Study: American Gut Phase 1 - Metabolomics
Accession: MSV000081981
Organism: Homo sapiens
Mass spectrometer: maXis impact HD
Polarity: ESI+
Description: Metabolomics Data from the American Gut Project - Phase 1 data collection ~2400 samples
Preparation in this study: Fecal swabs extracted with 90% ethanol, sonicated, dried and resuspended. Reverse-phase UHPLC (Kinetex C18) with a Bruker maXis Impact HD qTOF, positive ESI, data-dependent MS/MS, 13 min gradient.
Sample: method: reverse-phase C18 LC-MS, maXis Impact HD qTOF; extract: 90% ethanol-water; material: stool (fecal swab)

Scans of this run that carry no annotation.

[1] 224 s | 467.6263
strong (>30%): 133.0850 215.1275
medium (5-30%): 80.0534 89.0590 102.0659 124.0807 146.0942 155.0997 177.1119 199.1266 216.1315 221.1371 435.2595 453.2722

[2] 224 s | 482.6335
strong (>30%): 89.0591 133.0854 177.1115 221.1380
medium (5-30%): 80.0542 102.0662 124.0807 144.0748 146.0940 155.0995 166.0909 185.1156 188.1035 199.1252

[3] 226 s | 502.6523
strong (>30%): 89.0583 133.0853 177.1126
medium (5-30%): 80.0555 87.0418 102.0677 124.0813 146.0935 155.1027 166.0929 188.1028 199.1232 221.1367 243.1528

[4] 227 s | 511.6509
strong (>30%): 89.0592 133.0858 215.1278
medium (5-30%): 87.0428 155.0983 177.1116 199.1246 216.1322 221.1405 259.1526 265.1672 303.1801 479.2846 497.2946

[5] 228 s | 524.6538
strong (>30%): 89.0585 133.0853 177.1129 221.1385
medium (5-30%): 87.0429 124.0802 144.0764 146.0939 155.0987 188.1034 199.1253 210.1171 243.1510 265.1663

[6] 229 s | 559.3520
strong (>30%): 215.1276
medium (5-30%): 89.0589 133.0854 216.1317 259.1541 303.1805 523.3127 541.3234 542.3218 559.3555
weak (<5%): 125.0952 177.1119 197.1170 524.3154

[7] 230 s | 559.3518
strong (>30%): 215.1277
medium (5-30%): 89.0585 133.0856 216.1309 259.1536 303.1801 347.2047 523.3113 541.3213 542.3281 559.3537
weak (<5%): 125.0957 197.1172 524.3135

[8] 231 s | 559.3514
strong (>30%): 215.1276
medium (5-30%): 89.0587 133.0849 166.0910 177.1131 216.1320 221.1384 259.1559 303.1800 523.3091 541.3207 542.3285 559.3513
weak (<5%): 524.3159

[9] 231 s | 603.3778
strong (>30%): 215.1272
medium (5-30%): 89.0590 133.0847 177.1124 197.1189 216.1312 259.1540 303.1817 347.2054 567.3410 585.3470 603.3806
weak (<5%): 125.0944 586.3467

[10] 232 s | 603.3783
strong (>30%): 215.1278 603.3784
medium (5-30%): 89.0593 133.0849 216.1301 259.1535 303.1791 347.2061 567.3370 568.3396 585.3469 586.3515
weak (<5%): 177.1117 197.1154

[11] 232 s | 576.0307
strong (>30%): 89.0591 133.0851 177.1119 221.1396
medium (5-30%): 80.0542 87.0420 134.0885 146.0927 155.0981 185.1206 216.1291 243.1491 309.1923 573.3276

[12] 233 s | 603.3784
strong (>30%): 215.1275 603.3785
medium (5-30%): 89.0593 133.0855 177.1116 216.1320 259.1526 303.1801 347.2067 567.3375 568.3442 585.3479 586.3525
weak (<5%): 125.0943

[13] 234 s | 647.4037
strong (>30%): 215.1273 647.4040
medium (5-30%): 89.0595 133.0857 197.1177 216.1312 241.1415 259.1551 303.1793 611.3648 629.3744 630.3784
weak (<5%): 177.1134 347.2015

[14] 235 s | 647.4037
strong (>30%): 215.1272 647.4041
medium (5-30%): 89.0583 133.0848 177.1128 197.1164 216.1301 259.1530 303.1801 347.2036 611.3615 629.3740 630.3748
weak (<5%): 391.2332

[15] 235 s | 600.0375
strong (>30%): 89.0585 133.0854 177.1126 215.1279
medium (5-30%): 102.0689 131.0694 134.0882 146.0941 155.0986 166.0907 199.1259 221.1368 243.1532 259.1519

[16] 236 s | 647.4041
strong (>30%): 215.1270 647.4045
medium (5-30%): 89.0586 133.0856 216.1310 259.1538 303.1807 347.2063 611.3640 612.3626 629.3751 630.3790
weak (<5%): 197.1164 391.2337

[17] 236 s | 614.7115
strong (>30%): 89.0589 133.0844 177.1117 215.1274
medium (5-30%): 102.0678 144.0731 155.0978 166.0871 199.1284 221.1362 243.1504 254.1361 259.1581 295.6992

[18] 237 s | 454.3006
strong (>30%): 199.1324
medium (5-30%): 89.0576 133.0842 177.1162 200.1369 229.1445 243.1581 419.2653 437.2754 454.3064
weak (<5%): 102.0656 201.0863 219.1215 331.2116

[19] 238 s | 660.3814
strong (>30%): 89.0576 133.0840 177.1141 188.1022 215.1261 660.3889
medium (5-30%): 144.0783 185.1138 259.1452 271.1506 598.3520 643.3613 657.4005 658.3906

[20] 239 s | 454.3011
strong (>30%): 199.1319
medium (5-30%): 200.1363 229.1413 419.2610 454.3053
weak (<5%): 89.0580 133.0834 177.1097 287.1862 420.2720

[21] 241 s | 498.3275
strong (>30%): 199.1325
medium (5-30%): 89.0584 133.0857 177.1084 200.1351 331.2142 375.2288 463.2910 498.3231
weak (<5%): 87.0449 196.0863 221.1394 287.1726 464.2923

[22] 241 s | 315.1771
strong (>30%): 315.1768
medium (5-30%): 116.0548 119.0841 203.1461 230.0670 243.0519 245.1823 253.1456 257.0329 284.6980 296.1682
weak (<5%): 171.1021 195.1155 268.1410

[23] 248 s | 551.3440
strong (>30%): 199.1320
medium (5-30%): 87.0460 89.0579 133.0844 177.1100 183.1362 200.1362 300.1837 331.2152 548.3130 549.3303
weak (<5%): 117.0904 243.1669 551.3422

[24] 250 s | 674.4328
strong (>30%): 199.1326 674.4359
medium (5-30%): 89.0585 133.0862 177.1110 200.1365 639.3859
weak (<5%): 109.1037 155.1070 221.1424 229.1494 243.1585 331.2106 672.3428

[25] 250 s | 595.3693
strong (>30%): 199.1330
medium (5-30%): 133.0844 200.1373 331.2017 592.3436
weak (<5%): 147.1194 166.0925 168.1032 175.1067 177.1104 183.1349 243.1578 255.1096 593.3206

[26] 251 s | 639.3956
strong (>30%): 199.1320
medium (5-30%): 87.0468 131.0686 177.1121 183.1347 200.1347 636.3644 637.3673
weak (<5%): 89.0577 168.1044 201.1127 265.1664 635.3704 639.3942

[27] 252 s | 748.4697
strong (>30%): 229.1428 273.1711 748.4686
medium (5-30%): 87.0401 89.0580 133.0852 133.0972 211.1385 230.1504 317.1969 361.2309 713.4445 731.4524 745.4222

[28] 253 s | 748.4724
strong (>30%): 229.1441 748.4710
medium (5-30%): 89.0567 109.1045 133.0857 177.1121 198.1176 200.1263 220.0990 230.1445 273.1719 317.1995 343.2116 625.2652

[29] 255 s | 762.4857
strong (>30%): 199.1324 762.4864
medium (5-30%): 89.0592 133.0848 177.1113 200.1340 243.1595 331.2199 760.4738
weak (<5%): 87.0432 109.1013 201.1376 215.1245 727.4568

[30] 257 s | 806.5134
strong (>30%): 199.1319 806.5107
medium (5-30%): 89.0602 185.1188 200.1356 229.1426 259.1530 685.2935 771.4706 804.5045
weak (<5%): 87.0448 144.0792 308.6906 724.3591

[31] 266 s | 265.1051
strong (>30%): 265.1044
medium (5-30%): 91.0541 94.9981 149.0939 152.0757 157.1211 232.1187 246.1106 249.2069
weak (<5%): 98.9745 157.9941 220.1232

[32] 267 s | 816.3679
strong (>30%): 385.0913 429.1178 430.1267 816.3679
medium (5-30%): 114.0652 133.0851 193.0506 325.1347 341.0667 473.1347 693.2796 785.7887 799.3452 812.4550

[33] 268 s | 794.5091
strong (>30%): 143.1062 794.5158
medium (5-30%): 89.0586 133.0874 144.1055 177.1138 257.1861 429.1206 699.3198 779.5003 791.2410 791.2781 791.3175 791.4885

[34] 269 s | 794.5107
strong (>30%): 143.1060 794.5179
medium (5-30%): 89.0574 144.1092 177.1110 187.1311 323.2571 386.1445 673.2894 699.3345 781.4200 791.2128 791.2697 792.4765

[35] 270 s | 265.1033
strong (>30%): 265.1050
medium (5-30%): 116.0592 121.1018 123.1137 149.0948 163.1164 172.9515 175.0964 179.1079 188.9630 206.0353 234.9606 253.1345 257.9748

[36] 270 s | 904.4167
strong (>30%): 385.0917 429.1180 904.4127
medium (5-30%): 89.0607 133.0854 193.0494 194.0554 341.0609 430.1223 473.1453 474.1424 517.1826 539.6823 887.3928

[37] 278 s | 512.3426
strong (>30%): 169.1219
medium (5-30%): 121.1070 133.0855 170.1236 190.1161 221.1469 243.1484 365.1361 387.2587 394.1878 495.3110 496.3248 509.2205 512.3456

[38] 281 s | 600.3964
strong (>30%): 169.1237 600.3930
medium (5-30%): 133.0844 143.0823 170.1232 171.1311 204.7699 213.1480 227.1395 287.1619 502.8298 539.2435 583.3713 597.2752

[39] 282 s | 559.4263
strong (>30%): 117.0907 175.1322 233.1766 541.3976 559.4255
medium (5-30%): 133.0848 144.0792 169.1259 177.1146 241.1838 291.2191 349.2613 542.4037 543.4002

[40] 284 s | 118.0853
strong (>30%): 118.0865
medium (5-30%): 91.0556 95.9507 96.0080
weak (<5%): 100.0745

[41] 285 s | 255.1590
strong (>30%): 97.0980 113.0966 128.0627 135.1174 136.1171 151.1506 171.1380 180.0221 207.0553 208.0604 236.1945 237.0742

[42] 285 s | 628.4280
strong (>30%): 225.1855 241.1776 625.2431 628.4274
medium (5-30%): 87.0441 129.0673 133.0833 135.1209 242.1858 267.1350 327.1571 611.3967 612.4040 625.0425

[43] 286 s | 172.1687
strong (>30%): 172.1712
medium (5-30%): 87.0434 88.0729 88.9549 111.1071 120.0235 130.9636 132.0951 136.9312 149.0115
weak (<5%): 84.9580

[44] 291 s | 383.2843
strong (>30%): 171.1376
medium (5-30%): 172.1418 365.2546

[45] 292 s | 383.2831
strong (>30%): 171.1375
medium (5-30%): 172.1409 365.2532

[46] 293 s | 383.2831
strong (>30%): 171.1375
medium (5-30%): 172.1416 365.2532
weak (<5%): 366.2570

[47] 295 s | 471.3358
strong (>30%): 171.1378
medium (5-30%): 172.1413 453.3059 454.3085
weak (<5%): 133.0854 471.3362

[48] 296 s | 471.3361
strong (>30%): 171.1377
medium (5-30%): 172.1413 453.3053
weak (<5%): 89.0591 133.0852 454.3099 471.3363

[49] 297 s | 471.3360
strong (>30%): 171.1379
medium (5-30%): 172.1415 453.3058
weak (<5%): 454.3096 471.3324

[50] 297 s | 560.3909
strong (>30%): 171.1377 558.3848
medium (5-30%): 133.0856 172.1411 541.3589
weak (<5%): 89.0594 542.3621

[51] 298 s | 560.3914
strong (>30%): 171.1376 558.3848
medium (5-30%): 133.0853 172.1411 541.3582 542.3605
weak (<5%): 89.0591

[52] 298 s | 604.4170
strong (>30%): 171.1378 602.4114
medium (5-30%): 89.0591 133.0856 172.1410 585.3853
weak (<5%): 586.3882

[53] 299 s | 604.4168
strong (>30%): 171.1377 602.4111
medium (5-30%): 89.0591 133.0853 172.1410 585.3856
weak (<5%): 586.3884 604.4170

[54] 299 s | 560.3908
strong (>30%): 171.1377 558.3847
medium (5-30%): 89.0590 133.0854 172.1411 541.3579
weak (<5%): 542.3624

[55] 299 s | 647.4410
strong (>30%): 171.1377 647.4398
medium (5-30%): 89.0589 133.0858 172.1409 629.4108 630.4140
weak (<5%): 177.1119

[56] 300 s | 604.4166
strong (>30%): 171.1378 602.4109
medium (5-30%): 89.0590 133.0855 172.1412 585.3848
weak (<5%): 586.3870 604.4155

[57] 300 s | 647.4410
strong (>30%): 171.1378
medium (5-30%): 89.0590 133.0853 172.1411 629.4117 647.4413
weak (<5%): 630.4146

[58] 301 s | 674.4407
strong (>30%): 171.1376
medium (5-30%): 89.0590 133.0847 172.1417 177.1123
weak (<5%): 674.4395

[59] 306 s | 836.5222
strong (>30%): 171.1392 836.5266
medium (5-30%): 89.0597 98.9852 133.0888 143.0817 172.1427 207.1257 399.2126 533.2183 819.4948 833.3948 834.5272
weak (<5%): 309.2823

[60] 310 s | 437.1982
strong (>30%): 437.1950
medium (5-30%): 95.0869 119.0841 253.2191 303.1223 355.1363 373.1363 391.1422 409.1640 412.1353 414.1622 415.1891 430.1477
weak (<5%): 410.1708

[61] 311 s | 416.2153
strong (>30%): 119.0847
medium (5-30%): 120.0886 135.0798
weak (<5%): 107.0847 147.0636 221.1510 341.1985 391.1565 416.2140

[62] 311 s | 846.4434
strong (>30%): 119.0841 135.0794 415.2110 432.2391
medium (5-30%): 120.0844 173.1261 215.1274 281.1338 416.2126 417.2270 433.2289 437.2051 783.3629 844.5090

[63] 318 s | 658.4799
strong (>30%): 117.0894 175.1324 185.1535 233.1721
medium (5-30%): 89.0594 133.0843 269.2095 291.2153 329.1972 330.2080 349.2532 655.3238 656.4484 658.4741

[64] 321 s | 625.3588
strong (>30%): 622.0288
medium (5-30%): 313.1852 331.1938 540.0058 623.0339
weak (<5%): 245.9348 247.9327 269.9383 287.9475 331.9524 393.9719 477.9892

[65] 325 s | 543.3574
strong (>30%): 171.1378
medium (5-30%): 172.1401 543.3575
weak (<5%): 497.3250

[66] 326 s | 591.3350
strong (>30%): 591.3315
medium (5-30%): 89.0587 119.0864 157.0928 171.1400 173.1324 273.1850 333.2104 415.1929 513.2676 589.3812
weak (<5%): 145.0975 588.3877 589.3435

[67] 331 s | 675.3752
strong (>30%): 171.1426 349.1838
medium (5-30%): 89.0596 133.0839 159.1176 166.0823 169.0964 197.1362 227.2013 347.1731 367.1960 368.1855 539.2821 599.3062

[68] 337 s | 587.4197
strong (>30%): 199.1693
medium (5-30%): 133.0852 200.1728 569.3903 570.3942 587.4196
weak (<5%): 89.0592

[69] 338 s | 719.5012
strong (>30%): 199.1691
medium (5-30%): 89.0591 133.0855 200.1729 701.4695 719.4992

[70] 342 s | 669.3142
strong (>30%): 199.1698 667.3317 669.3166
medium (5-30%): 89.0598 133.0836 171.1378 177.1127 201.1098 341.2115 487.2704 607.3043 609.2930
weak (<5%): 547.2854 548.2875

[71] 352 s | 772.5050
strong (>30%): 171.1364 215.1272 772.5025
medium (5-30%): 89.0598 117.0908 133.0845 172.1393 175.1342 177.1106 216.1310 233.1745 259.1503 297.2419 769.4028

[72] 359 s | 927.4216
strong (>30%): 925.4404 927.4252
medium (5-30%): 365.2472 625.3320 627.3168 805.3990 807.3837 865.4180 867.4093 868.4001 923.4191 923.4672 924.4487 924.5676

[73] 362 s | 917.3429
strong (>30%): 577.1348 578.1354
medium (5-30%): 133.0864 149.0238 193.0498 385.0945 579.1371
weak (<5%): 277.1940

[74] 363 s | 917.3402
strong (>30%): 577.1328
medium (5-30%): 149.0215 193.0505 385.0891 578.1396 579.1456
weak (<5%): 131.0880 363.2624 423.2908 437.2799 857.4271 913.4590

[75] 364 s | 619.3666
strong (>30%): 540.0061 619.3657
medium (5-30%): 133.0860 177.1115 245.9380 247.9348 269.9352 274.9298 301.2169 331.9549 393.9692 455.9870 477.9882 558.0127

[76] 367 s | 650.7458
strong (>30%): 89.0584 133.0857 177.1114 291.2321 649.1034 650.7490
medium (5-30%): 85.0998 87.0427 121.0632 124.0801 165.0900 221.1369 247.2053 643.4245

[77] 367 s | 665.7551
strong (>30%): 89.0587 133.0845 177.1115 221.1378 247.2056 665.7517
medium (5-30%): 85.0992 87.0424 121.0647 291.2311 407.2013 660.0801 663.7748 664.1105

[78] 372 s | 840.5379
strong (>30%): 840.5388
medium (5-30%): 227.2000 228.2027 836.5852 837.5026
weak (<5%): 89.0596 133.0856 177.1114 229.2074 291.2334 639.3534 837.5853 838.0089 838.5088

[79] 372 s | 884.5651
strong (>30%): 884.5637
medium (5-30%): 227.2005 228.2036 880.6107
weak (<5%): 89.0590 133.0850 229.2057 683.3845 881.5430 881.6171 882.0247 882.5367

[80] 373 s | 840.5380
strong (>30%): 840.5380
medium (5-30%): 227.1999 228.2033 836.5834
weak (<5%): 89.0595 133.0846 229.2068 639.3590 837.5028 837.5858 838.0061

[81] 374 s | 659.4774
strong (>30%): 227.2005
medium (5-30%): 89.0592 133.0854 228.2037 641.4478 659.4778
weak (<5%): 177.1121 642.4503

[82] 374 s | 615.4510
strong (>30%): 227.2005
medium (5-30%): 89.0589 133.0852 228.2037 597.4216 615.4517
weak (<5%): 598.4234

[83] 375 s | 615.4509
strong (>30%): 227.2006
medium (5-30%): 228.2039 597.4214 615.4511
weak (<5%): 89.0591 133.0853 598.4237

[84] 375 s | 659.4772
strong (>30%): 227.2005
medium (5-30%): 89.0592 133.0857 228.2037 641.4474 659.4775
weak (<5%): 642.4512

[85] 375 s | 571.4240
strong (>30%): 227.2005
medium (5-30%): 228.2041 553.3948 571.4240
weak (<5%): 89.0591 133.0854 554.3973

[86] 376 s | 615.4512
strong (>30%): 227.2007
medium (5-30%): 228.2039 597.4212 598.4242 615.4511
weak (<5%): 89.0592 133.0855

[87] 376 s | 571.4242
strong (>30%): 227.2007
medium (5-30%): 228.2040 553.3954 571.4258
weak (<5%): 89.0593 133.0853 554.3981

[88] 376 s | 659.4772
strong (>30%): 227.2006
medium (5-30%): 133.0854 228.2040 641.4479 659.4783
weak (<5%): 89.0590 642.4523

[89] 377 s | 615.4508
strong (>30%): 227.2006
medium (5-30%): 228.2039 597.4218 615.4506
weak (<5%): 89.0592 133.0856 598.4262

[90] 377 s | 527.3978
strong (>30%): 227.2007
medium (5-30%): 228.2039 509.3694
weak (<5%): 133.0857 510.3721 527.3994

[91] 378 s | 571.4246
strong (>30%): 227.2005
medium (5-30%): 228.2039 553.3954 571.4249
weak (<5%): 89.0592 133.0855 554.3984
